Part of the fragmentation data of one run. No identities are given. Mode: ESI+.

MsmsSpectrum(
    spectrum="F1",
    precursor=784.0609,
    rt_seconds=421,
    ions={184.073: 999, 185.076: 38, 760.588: 30}
)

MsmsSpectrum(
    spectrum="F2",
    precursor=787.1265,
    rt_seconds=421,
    ions={184.073: 999, 185.075: 165, 785.081: 81, 125.000: 77, 184.960: 50, 784.078: 44, 86.098: 34, 524.370: 25, 184.850: 21}
)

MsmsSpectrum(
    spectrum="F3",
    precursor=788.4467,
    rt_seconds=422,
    ions={184.073: 999, 185.076: 357, 186.077: 131, 786.080: 83, 125.000: 29}
)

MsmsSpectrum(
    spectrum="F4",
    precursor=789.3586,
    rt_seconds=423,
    ions={184.073: 999, 185.076: 324, 186.077: 197, 787.080: 44}
)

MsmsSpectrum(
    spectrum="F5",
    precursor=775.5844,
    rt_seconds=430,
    ions={720.589: 999, 184.073: 733, 185.076: 86, 613.593: 21}
)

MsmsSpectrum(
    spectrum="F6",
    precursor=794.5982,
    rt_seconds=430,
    ions={794.604: 999, 775.603: 595, 184.073: 297, 653.549: 44, 786.598: 39, 720.594: 18}
)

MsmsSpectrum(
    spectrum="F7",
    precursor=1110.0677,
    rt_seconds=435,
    ions={534.525: 999, 1110.074: 497, 558.543: 330, 552.535: 296, 1104.062: 243, 264.269: 95, 516.514: 71, 858.596: 70}
)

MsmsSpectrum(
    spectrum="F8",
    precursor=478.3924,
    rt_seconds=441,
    ions={88.113: 999, 413.267: 628, 436.339: 342, 149.023: 327, 391.286: 243, 478.391: 239, 88.078: 82, 461.294: 53, 337.216: 45, 301.133: 42, 279.157: 41, 167.035: 32, 191.071: 23}
)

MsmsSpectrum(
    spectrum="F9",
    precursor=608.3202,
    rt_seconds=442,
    ions={608.323: 999, 280.118: 166, 281.121: 141, 279.116: 133, 336.180: 90, 337.182: 80, 223.051: 70, 272.208: 60, 224.055: 55, 335.177: 46, 271.206: 44, 298.128: 41, 551.257: 40, 606.324: 37, 225.057: 37, 273.213: 36, 216.146: 28, 282.122: 25, 495.192: 25, 299.128: 24, 297.125: 24, 215.144: 24, 344.091: 24, 494.193: 22, 159.077: 21, 217.148: 19, 552.264: 19, 242.068: 18, 345.092: 18, 338.181: 18, 438.124: 17, 243.067: 16, 343.082: 16, 241.061: 15, 573.487: 15, 496.193: 15}
)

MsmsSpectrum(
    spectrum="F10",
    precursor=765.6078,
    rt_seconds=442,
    ions={765.611: 999, 760.583: 241, 184.073: 173, 185.076: 48, 186.077: 35, 759.575: 11, 579.531: 9, 759.634: 9, 720.553: 6, 580.533: 6, 187.081: 5}
)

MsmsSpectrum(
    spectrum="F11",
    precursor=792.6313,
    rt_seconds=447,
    ions={792.627: 999, 788.615: 536, 184.073: 453, 185.076: 42, 186.077: 39, 124.999: 15, 524.369: 14, 734.573: 11}
)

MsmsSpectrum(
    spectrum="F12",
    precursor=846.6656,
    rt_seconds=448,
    ions={788.616: 999, 814.630: 250, 846.666: 230, 184.073: 155}
)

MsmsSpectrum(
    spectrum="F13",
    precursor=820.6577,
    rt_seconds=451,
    ions={762.599: 999, 780.569: 251, 184.073: 230, 639.571: 110}
)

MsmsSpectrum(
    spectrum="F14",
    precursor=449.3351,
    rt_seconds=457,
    ions={413.266: 999, 59.062: 405, 449.336: 332, 301.139: 54}
)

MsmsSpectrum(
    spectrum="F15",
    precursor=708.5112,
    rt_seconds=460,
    ions={663.453: 999, 708.511: 929, 607.390: 528, 495.265: 462, 551.328: 454, 439.202: 123, 383.139: 39}
)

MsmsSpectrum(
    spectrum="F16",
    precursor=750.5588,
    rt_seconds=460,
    ions={750.558: 999, 721.506: 310, 88.113: 118, 663.452: 23, 708.512: 15, 580.538: 15, 607.386: 11, 551.326: 8}
)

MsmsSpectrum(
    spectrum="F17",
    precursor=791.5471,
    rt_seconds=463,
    ions={782.568: 999, 791.554: 142, 184.073: 112, 641.579: 80, 129.102: 78, 685.440: 50, 599.493: 31, 723.489: 29, 579.532: 27, 665.514: 21}
)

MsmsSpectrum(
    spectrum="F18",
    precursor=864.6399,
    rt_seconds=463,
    ions={864.646: 999, 782.570: 422, 791.624: 284, 184.073: 245, 791.560: 203, 685.433: 43, 763.621: 24, 723.494: 19, 790.612: 18, 744.527: 15, 185.075: 15, 599.502: 15, 665.524: 14, 641.585: 14, 791.462: 13, 804.490: 12, 641.565: 11, 125.002: 10, 805.585: 10, 579.525: 9}
)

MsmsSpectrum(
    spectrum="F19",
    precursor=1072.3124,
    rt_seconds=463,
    ions={864.647: 999, 1072.312: 252, 664.463: 146, 665.461: 120, 782.575: 118, 791.625: 97, 184.073: 92, 663.455: 64, 355.069: 62, 864.557: 59, 682.491: 48, 791.545: 45, 445.120: 41, 1037.275: 38, 791.572: 34, 371.104: 33, 429.092: 32, 804.530: 31, 681.494: 27, 299.065: 24, 681.473: 22, 864.472: 22}
)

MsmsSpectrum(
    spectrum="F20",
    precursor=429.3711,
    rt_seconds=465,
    ions={429.371: 999, 165.090: 278, 177.094: 97, 163.110: 56, 149.095: 50, 191.106: 43, 175.109: 31, 401.338: 22, 384.330: 17, 345.277: 16, 135.078: 14, 233.157: 13, 219.139: 13, 411.360: 12, 177.126: 11, 275.203: 11, 274.198: 11, 247.168: 10, 88.114: 10, 135.114: 10, 102.129: 9, 175.084: 9, 142.087: 8, 229.161: 7, 205.114: 6, 137.096: 6}
)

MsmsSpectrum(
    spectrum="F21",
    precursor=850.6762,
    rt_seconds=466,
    ions={850.668: 999, 802.629: 955, 184.072: 130, 764.591: 80, 640.623: 39, 763.598: 26}
)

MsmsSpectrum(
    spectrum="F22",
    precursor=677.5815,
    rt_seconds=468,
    ions={664.455: 999, 664.591: 617, 617.178: 497, 677.578: 472, 496.272: 364, 59.062: 285, 552.331: 277, 608.393: 266, 495.269: 176, 562.554: 175, 440.204: 148, 647.544: 121, 551.318: 106, 383.134: 90, 579.526: 88, 439.205: 81, 580.553: 78, 565.565: 73, 608.430: 59, 616.167: 55, 607.387: 43, 664.553: 43, 579.550: 39, 600.500: 37, 264.266: 35, 490.409: 28, 489.414: 27, 380.284: 27, 384.144: 26, 562.613: 24}
)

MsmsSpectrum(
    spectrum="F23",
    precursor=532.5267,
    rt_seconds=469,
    ions={515.414: 999, 532.531: 446, 143.015: 434, 329.213: 422, 151.096: 320, 55.020: 49, 161.025: 46, 347.224: 42, 413.288: 36, 133.089: 32, 89.005: 30, 115.022: 22}
)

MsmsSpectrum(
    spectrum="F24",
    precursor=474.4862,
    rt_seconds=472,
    ions={413.264: 999, 474.486: 183, 391.287: 157, 301.139: 115, 264.268: 69, 216.976: 67, 107.071: 55, 426.400: 50, 409.284: 49, 372.886: 47, 264.148: 39, 391.302: 36, 149.022: 36, 89.061: 34, 107.082: 31}
)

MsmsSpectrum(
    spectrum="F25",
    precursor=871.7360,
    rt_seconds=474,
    ions={848.650: 999, 813.683: 663, 824.645: 321, 184.073: 270, 809.650: 156, 871.737: 118, 790.632: 117, 750.578: 65, 812.574: 49, 811.651: 33, 626.587: 28, 809.585: 22, 836.659: 21}
)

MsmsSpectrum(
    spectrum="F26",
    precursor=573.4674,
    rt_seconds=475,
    ions={573.462: 999, 59.062: 603, 393.289: 334, 150.027: 220, 149.023: 197, 151.027: 119, 279.091: 97, 219.058: 93, 237.058: 67, 209.081: 63, 167.028: 44, 210.105: 42, 281.160: 37, 279.084: 24, 211.084: 21, 191.069: 20, 351.957: 14}
)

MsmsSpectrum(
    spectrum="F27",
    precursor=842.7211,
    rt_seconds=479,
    ions={790.628: 999, 842.714: 157, 184.073: 130, 784.583: 33, 766.651: 24}
)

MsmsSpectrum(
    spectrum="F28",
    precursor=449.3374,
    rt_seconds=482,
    ions={59.062: 999, 449.343: 438, 149.022: 362, 391.281: 324, 279.157: 117, 167.033: 112, 426.270: 70, 426.307: 58, 409.284: 57, 426.403: 46, 59.084: 36, 426.243: 23}
)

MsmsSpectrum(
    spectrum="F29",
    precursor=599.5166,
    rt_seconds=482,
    ions={515.413: 999, 329.215: 546, 449.339: 541, 532.434: 534, 599.514: 429, 391.282: 331, 59.062: 315, 449.313: 294, 143.014: 205, 515.438: 137, 161.033: 123, 347.231: 67, 532.456: 56, 59.078: 51, 191.070: 50, 426.307: 50, 532.473: 28, 458.213: 26}
)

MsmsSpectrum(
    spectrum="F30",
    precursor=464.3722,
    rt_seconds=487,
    ions={464.371: 999, 74.097: 630, 74.107: 269, 171.137: 166, 391.295: 155, 462.871: 126, 133.078: 90, 171.145: 89, 225.047: 88, 149.031: 48}
)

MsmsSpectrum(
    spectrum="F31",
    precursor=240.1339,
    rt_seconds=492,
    ions={127.085: 999, 240.131: 777, 149.023: 615, 85.039: 265, 198.121: 183, 195.118: 91, 171.079: 42, 156.079: 41}
)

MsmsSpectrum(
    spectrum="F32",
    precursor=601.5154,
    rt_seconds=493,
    ions={576.531: 999, 553.459: 291, 601.514: 268, 569.433: 98, 576.425: 26, 569.464: 21}
)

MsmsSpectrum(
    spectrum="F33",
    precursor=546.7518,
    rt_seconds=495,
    ions={529.453: 999, 276.172: 606, 529.372: 537, 427.301: 457, 529.475: 283, 235.166: 220, 149.059: 155, 466.412: 106, 275.162: 82, 261.152: 79, 475.412: 71, 165.091: 63, 161.096: 62, 89.059: 62, 530.373: 38, 529.495: 38, 487.457: 36, 71.090: 28, 57.076: 25, 197.223: 23, 183.209: 22}
)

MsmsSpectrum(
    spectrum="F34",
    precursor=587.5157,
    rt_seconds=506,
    ions={574.519: 999, 529.455: 353, 59.062: 250, 529.475: 157, 455.347: 104, 473.395: 97, 574.473: 97, 574.453: 83, 203.144: 69, 574.379: 67, 259.172: 54, 221.121: 50, 181.096: 45, 59.073: 32, 570.423: 30}
)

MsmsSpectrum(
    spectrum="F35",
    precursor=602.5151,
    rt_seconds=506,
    ions={574.516: 999, 602.515: 590, 587.515: 587, 574.490: 389, 587.614: 376, 212.120: 363, 552.505: 310, 88.112: 308, 587.424: 233, 529.464: 197, 587.544: 147, 587.382: 130, 560.401: 126, 473.423: 116, 529.493: 98, 560.374: 93, 587.495: 78, 570.391: 77, 413.278: 65, 175.137: 57, 587.464: 52, 574.463: 51, 165.174: 41, 181.085: 29}
)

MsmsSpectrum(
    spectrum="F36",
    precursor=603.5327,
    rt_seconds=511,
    ions={603.530: 999, 478.389: 747, 391.286: 209, 149.022: 179, 167.035: 56, 279.161: 55, 601.619: 30, 209.083: 30, 88.112: 23, 478.347: 18, 191.066: 17}
)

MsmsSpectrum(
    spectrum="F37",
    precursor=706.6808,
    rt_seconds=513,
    ions={706.678: 999, 663.453: 394, 680.665: 382, 676.618: 297, 670.613: 213, 607.392: 161, 59.062: 155, 495.267: 126, 551.326: 117, 680.489: 66, 680.586: 63, 616.178: 55, 381.293: 38, 575.504: 38, 662.639: 36, 680.609: 34, 664.456: 31, 439.201: 21, 630.618: 21, 617.173: 21, 648.635: 20, 383.311: 20, 551.361: 19, 676.220: 18, 680.554: 16, 647.543: 13, 604.600: 12, 184.075: 11, 680.345: 10, 496.271: 10, 264.268: 10, 252.282: 9}
)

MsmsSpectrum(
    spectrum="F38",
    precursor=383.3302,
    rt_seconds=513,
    ions={383.330: 999, 279.094: 298, 195.017: 224, 149.022: 195, 219.056: 195, 237.065: 91, 195.054: 75, 279.148: 61, 177.042: 59, 154.078: 32, 163.150: 27, 237.029: 24, 219.089: 23, 196.122: 22, 147.115: 19, 81.074: 19, 218.036: 15, 177.015: 14, 157.093: 13, 133.099: 12, 296.991: 9, 223.135: 8}
)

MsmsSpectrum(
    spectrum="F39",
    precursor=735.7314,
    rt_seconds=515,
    ions={671.557: 999, 671.609: 564, 735.736: 354, 709.582: 127, 709.609: 123, 630.617: 120, 709.418: 86, 664.460: 85, 88.112: 70, 709.516: 68, 709.756: 61, 709.538: 59, 184.071: 58, 709.451: 41, 631.570: 41, 709.656: 38, 718.536: 34, 185.076: 32, 282.275: 30, 709.718: 29, 669.229: 29, 666.617: 26, 264.273: 26, 654.609: 26, 617.173: 25, 496.260: 23, 709.696: 23, 648.627: 22, 622.625: 21, 709.318: 20, 700.583: 20}
)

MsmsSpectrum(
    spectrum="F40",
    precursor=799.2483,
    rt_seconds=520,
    ions={629.548: 999, 391.281: 385, 392.290: 338, 799.246: 276, 665.615: 223, 149.022: 154, 184.073: 102, 167.034: 68, 279.158: 65, 665.536: 59, 59.063: 56, 280.164: 48, 648.543: 46, 665.575: 39, 665.559: 36, 150.027: 35, 665.426: 32, 665.451: 32, 497.275: 28, 553.336: 27, 665.472: 27, 647.577: 25, 113.135: 21}
)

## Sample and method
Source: Mus musculus
Preparation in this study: Plasma from 10-month-old offspring analysed by untargeted QTOF LC-MS; pooled plasma, experiment pool and lipid standard runs included.
Time: 10 months
Material: plasma
Treatment: maternal control diet, no BPA
Data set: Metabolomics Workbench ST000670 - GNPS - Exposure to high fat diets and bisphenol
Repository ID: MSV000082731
